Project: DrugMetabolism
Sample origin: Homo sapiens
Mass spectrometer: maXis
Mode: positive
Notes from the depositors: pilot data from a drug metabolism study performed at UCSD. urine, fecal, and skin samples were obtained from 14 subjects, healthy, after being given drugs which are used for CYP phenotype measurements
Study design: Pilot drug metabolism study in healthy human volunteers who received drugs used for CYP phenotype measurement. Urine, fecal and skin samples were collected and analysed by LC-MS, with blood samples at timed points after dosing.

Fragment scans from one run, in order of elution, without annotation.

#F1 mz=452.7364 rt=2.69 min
	pico 263.1384 intens. 100
	pico 435.3316 intens. 49
	pico 264.1374 intens. 48
	pico 312.6713 intens. 36
	pico 436.3345 intens. 36
	pico 120.0781 intens. 23
	pico 356.1927 intens. 23
	pico 320.1738 intens. 22
	pico 401.2360 intens. 21
	pico 361.1902 intens. 21

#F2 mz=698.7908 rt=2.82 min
	pico 644.0069 intens. 100
	pico 120.0794 intens. 20
	pico 268.1296 intens. 15
	pico 469.7952 intens. 13
	pico 310.9165 intens. 12
	pico 636.7442 intens. 11
	pico 643.9474 intens. 11
	pico 317.0629 intens. 11
	pico 456.1431 intens. 10
	pico 551.4429 intens. 10

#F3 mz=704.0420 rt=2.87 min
	pico 644.0123 intens. 100
	pico 645.0093 intens. 15
	pico 701.5014 intens. 11
	pico 702.4893 intens. 7
	pico 562.7766 intens. 5
	pico 580.9185 intens. 4
	pico 298.9834 intens. 4
	pico 643.2687 intens. 4
	pico 643.8638 intens. 4
	pico 345.0049 intens. 3

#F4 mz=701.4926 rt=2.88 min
	pico 644.0129 intens. 100
	pico 701.4988 intens. 35
	pico 645.0013 intens. 10
	pico 84.0790 intens. 4
	pico 407.0219 intens. 4
	pico 274.0909 intens. 4
	pico 646.3378 intens. 4
	pico 467.0112 intens. 3
	pico 648.4045 intens. 3
	pico 329.1128 intens. 3

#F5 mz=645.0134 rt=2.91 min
	pico 645.0132 intens. 100
	pico 135.0019 intens. 19
	pico 124.9346 intens. 18
	pico 643.1630 intens. 16
	pico 516.9633 intens. 15
	pico 609.0667 intens. 15
	pico 480.9739 intens. 15
	pico 556.8167 intens. 15
	pico 544.8433 intens. 14
	pico 574.9067 intens. 14

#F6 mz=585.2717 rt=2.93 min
	pico 585.2757 intens. 100
	pico 285.1210 intens. 28
	pico 299.1372 intens. 25
	pico 239.1194 intens. 19
	pico 568.2338 intens. 18
	pico 267.1063 intens. 14
	pico 569.2508 intens. 12
	pico 286.1290 intens. 11
	pico 556.9034 intens. 11
	pico 472.9175 intens. 11

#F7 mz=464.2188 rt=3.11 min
	pico 464.2171 intens. 100
	pico 297.1212 intens. 22
	pico 447.2381 intens. 11
	pico 163.0004 intens. 9
	pico 327.2364 intens. 8
	pico 81.0356 intens. 7
	pico 298.1165 intens. 7
	pico 455.2457 intens. 7
	pico 236.1141 intens. 7
	pico 297.0860 intens. 7

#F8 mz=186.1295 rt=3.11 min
	pico 163.1134 intens. 100
	pico 145.1037 intens. 46
	pico 144.9931 intens. 12
	pico 135.0845 intens. 12
	pico 127.0904 intens. 11
	pico 103.0555 intens. 10
	pico 116.9675 intens. 10
	pico 181.1239 intens. 10
	pico 163.0044 intens. 9
	pico 162.0986 intens. 8

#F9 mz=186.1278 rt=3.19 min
	pico 163.1121 intens. 100
	pico 163.0031 intens. 28
	pico 144.9946 intens. 23
	pico 145.1047 intens. 22
	pico 127.0933 intens. 21
	pico 181.1217 intens. 19
	pico 146.0662 intens. 13
	pico 143.0467 intens. 11
	pico 99.0628 intens. 9
	pico 186.1295 intens. 9

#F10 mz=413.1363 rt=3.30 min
	pico 142.9379 intens. 100
	pico 413.1359 intens. 18
	pico 160.9486 intens. 13
	pico 189.1311 intens. 4
	pico 207.1474 intens. 4
	pico 370.1744 intens. 4
	pico 225.1628 intens. 4
	pico 142.8118 intens. 3
	pico 264.9630 intens. 3
	pico 212.9231 intens. 3

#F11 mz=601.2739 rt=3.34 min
	pico 299.1387 intens. 100
	pico 303.1350 intens. 27
	pico 300.1435 intens. 20
	pico 301.1560 intens. 18
	pico 347.0585 intens. 11
	pico 540.1468 intens. 10
	pico 408.1011 intens. 9
	pico 301.1205 intens. 9
	pico 503.9890 intens. 8
	pico 292.9453 intens. 7

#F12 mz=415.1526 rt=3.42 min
	pico 142.9375 intens. 100
	pico 415.1505 intens. 16
	pico 144.9309 intens. 12
	pico 149.0947 intens. 7
	pico 358.8237 intens. 7
	pico 137.1299 intens. 7
	pico 235.1300 intens. 7
	pico 263.0907 intens. 7
	pico 355.9073 intens. 7
	pico 201.1644 intens. 6

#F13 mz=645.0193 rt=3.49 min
	pico 645.0290 intens. 100
	pico 643.2432 intens. 94
	pico 400.3317 intens. 86
	pico 640.0552 intens. 84
	pico 336.9199 intens. 82
	pico 322.9413 intens. 80
	pico 566.2424 intens. 80
	pico 617.2693 intens. 80
	pico 132.1029 intens. 76
	pico 590.6730 intens. 70

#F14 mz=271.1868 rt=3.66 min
	pico 271.1875 intens. 100
	pico 195.1377 intens. 24
	pico 137.0949 intens. 10
	pico 196.1457 intens. 9
	pico 254.2415 intens. 9
	pico 253.1820 intens. 8
	pico 255.1607 intens. 8
	pico 195.1097 intens. 6
	pico 170.0231 intens. 5
	pico 219.0939 intens. 5

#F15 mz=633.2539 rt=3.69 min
	pico 633.2558 intens. 100
	pico 299.1395 intens. 47
	pico 427.1532 intens. 13
	pico 284.1140 intens. 13
	pico 300.1399 intens. 12
	pico 317.1187 intens. 9
	pico 286.1320 intens. 8
	pico 307.1291 intens. 7
	pico 327.1480 intens. 7
	pico 173.1110 intens. 6

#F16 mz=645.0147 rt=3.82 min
	pico 101.0138 intens. 100
	pico 431.1557 intens. 92
	pico 624.9741 intens. 81
	pico 324.0139 intens. 77
	pico 348.1870 intens. 74
	pico 154.9439 intens. 70
	pico 585.2049 intens. 70
	pico 643.2451 intens. 66
	pico 252.9484 intens. 64
	pico 288.7851 intens. 60

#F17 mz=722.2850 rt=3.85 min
	pico 299.1412 intens. 100
	pico 418.1405 intens. 99
	pico 300.1419 intens. 60
	pico 704.2729 intens. 52
	pico 419.1420 intens. 44
	pico 406.1466 intens. 38
	pico 705.2807 intens. 29
	pico 287.1393 intens. 19
	pico 374.1530 intens. 14
	pico 643.9956 intens. 14

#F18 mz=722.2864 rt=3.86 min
	pico 418.1424 intens. 100
	pico 299.1353 intens. 67
	pico 704.2799 intens. 63
	pico 406.1371 intens. 42
	pico 705.2996 intens. 20
	pico 436.1605 intens. 14
	pico 619.4069 intens. 12
	pico 705.4009 intens. 12
	pico 706.2899 intens. 12
	pico 438.1463 intens. 11

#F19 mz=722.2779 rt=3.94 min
	pico 436.1560 intens. 100
	pico 299.1400 intens. 72
	pico 300.1385 intens. 28
	pico 191.1788 intens. 14
	pico 300.2233 intens. 12
	pico 340.7595 intens. 11
	pico 621.2814 intens. 11
	pico 722.2776 intens. 11
	pico 430.7978 intens. 11
	pico 647.5551 intens. 10

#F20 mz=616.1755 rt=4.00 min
	pico 334.9288 intens. 100
	pico 540.0107 intens. 84
	pico 534.2302 intens. 72
	pico 407.8230 intens. 63
	pico 616.1794 intens. 61
	pico 391.9640 intens. 60
	pico 183.1139 intens. 55
	pico 245.9353 intens. 54
	pico 477.9899 intens. 54
	pico 421.2479 intens. 52

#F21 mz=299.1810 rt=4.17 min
	pico 299.1815 intens. 100
	pico 193.9921 intens. 9
	pico 282.2807 intens. 8
	pico 83.0201 intens. 8
	pico 257.2487 intens. 8
	pico 157.0955 intens. 6
	pico 138.0482 intens. 5

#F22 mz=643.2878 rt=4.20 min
	pico 643.2814 intens. 100
	pico 463.2190 intens. 24
	pico 357.0595 intens. 20
	pico 283.0158 intens. 18
	pico 401.2732 intens. 17
	pico 481.2460 intens. 14
	pico 309.2663 intens. 12
	pico 395.3120 intens. 10
	pico 350.9349 intens. 9
	pico 577.1492 intens. 9

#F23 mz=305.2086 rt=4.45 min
	pico 305.2082 intens. 100
	pico 261.1520 intens. 7
	pico 167.9937 intens. 6
	pico 260.9111 intens. 6
	pico 199.0670 intens. 6
	pico 209.1524 intens. 6
	pico 296.8920 intens. 6
	pico 303.1723 intens. 5
	pico 266.1738 intens. 4
	pico 303.3102 intens. 4

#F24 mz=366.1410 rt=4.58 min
	pico 192.9400 intens. 100
	pico 364.2513 intens. 81
	pico 211.9904 intens. 76
	pico 82.9430 intens. 62
	pico 257.1517 intens. 62
	pico 299.1379 intens. 52

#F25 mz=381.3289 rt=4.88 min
	pico 381.3291 intens. 100
	pico 219.1308 intens. 11
	pico 269.1539 intens. 10
	pico 324.1381 intens. 10
	pico 357.2228 intens. 10
	pico 358.0092 intens. 10
	pico 338.8633 intens. 9
	pico 345.2330 intens. 9
	pico 346.8949 intens. 9
	pico 360.8810 intens. 9

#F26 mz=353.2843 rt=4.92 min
	pico 331.3028 intens. 100
	pico 313.2944 intens. 43
	pico 75.0269 intens. 15
	pico 295.2715 intens. 15
	pico 296.2829 intens. 12
	pico 343.7508 intens. 12
	pico 319.2641 intens. 11
	pico 353.2860 intens. 10
	pico 93.0404 intens. 10
	pico 332.2980 intens. 9

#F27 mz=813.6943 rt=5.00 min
	pico 184.0708 intens. 100
	pico 813.6831 intens. 38
	pico 185.0735 intens. 14
	pico 437.1916 intens. 8
	pico 591.9061 intens. 8
	pico 793.4072 intens. 8
	pico 635.1433 intens. 7
	pico 309.2141 intens. 7
	pico 433.1244 intens. 7
	pico 315.1051 intens. 7

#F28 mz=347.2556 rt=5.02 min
	pico 347.2560 intens. 100
	pico 114.9338 intens. 15
	pico 91.0540 intens. 12
	pico 149.1237 intens. 10
	pico 173.0270 intens. 10
	pico 191.1418 intens. 9
	pico 221.1475 intens. 9
	pico 329.2450 intens. 7
	pico 306.2470 intens. 7
	pico 107.9655 intens. 5

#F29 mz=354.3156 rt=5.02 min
	pico 331.3036 intens. 100
	pico 332.3082 intens. 46
	pico 313.2922 intens. 37
	pico 127.0942 intens. 19
	pico 143.0876 intens. 18
	pico 295.2826 intens. 17
	pico 314.2922 intens. 14
	pico 296.2763 intens. 13
	pico 79.0227 intens. 12
	pico 123.0411 intens. 11

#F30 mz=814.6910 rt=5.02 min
	pico 184.0737 intens. 100
	pico 814.6793 intens. 10
	pico 333.1806 intens. 6
	pico 565.0721 intens. 6
	pico 375.9063 intens. 5
	pico 603.9801 intens. 5
	pico 159.1159 intens. 5
	pico 699.5715 intens. 5
	pico 560.1893 intens. 5
	pico 603.3798 intens. 5
